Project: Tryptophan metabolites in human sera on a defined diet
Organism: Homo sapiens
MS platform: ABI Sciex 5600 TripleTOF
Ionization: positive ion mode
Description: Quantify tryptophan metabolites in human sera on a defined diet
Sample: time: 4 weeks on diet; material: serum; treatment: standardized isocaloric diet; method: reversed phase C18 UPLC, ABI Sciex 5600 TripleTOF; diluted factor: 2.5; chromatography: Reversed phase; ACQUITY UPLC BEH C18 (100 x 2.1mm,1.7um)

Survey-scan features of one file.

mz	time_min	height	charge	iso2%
213.171	12.46	7.4e2	-	-
198.171	12.46	4.5e2	-	-
337.238	12.46	3.6e2	-	-
341.135	12.46	3.4e2	-	-
193.142	12.46	3.4e2	-	-
173.096	12.46	3.3e2	-	-
445.335	12.46	3.2e2	-	-
150.143	12.46	2.6e2	-	-
297.202	12.46	2.5e2	-	-
301.178	12.46	2.3e2	-	-
373.232	12.46	2.3e2	-	-
143.973	12.46	2.2e2	-	-
372.230	12.46	2.1e2	-	-
353.237	12.46	1.9e2	-	-
240.223	12.46	1.8e2	-	-
213.134	12.46	1.8e2	-	-
301.249	12.46	1.7e2	-	-
107.094	12.46	1.2e2	-	-
161.148	12.46	1.1e2	-	-
225.210	12.50	1.1e3	-	-
207.197	12.50	9.6e2	-	-
483.354	12.50	9.0e2	-	-
189.184	12.50	4.7e2	-	-
382.268	12.50	4.4e2	-	-
349.235	12.50	3.5e2	-	-
169.139	12.50	2.7e2	-	-
94.073	12.50	1.3e2	-	-
280.220	12.54	7.0e2	-	-
221.141	12.54	2.0e2	-	-
235.158	12.54	2.0e2	-	-
137.108	12.54	1.6e2	-	-
339.308	12.57	9.6e2	-	-
347.222	12.57	8.6e2	-	-
281.205	12.57	8.3e2	-	-
153.142	12.57	3.5e2	-	-
464.341	12.57	3.2e2	-	-
123.128	12.57	3.0e2	-	-
277.213	12.65	8.9e2	-	-
315.254	12.65	2.0e2	-	-
209.177	12.65	1.8e2	-	-
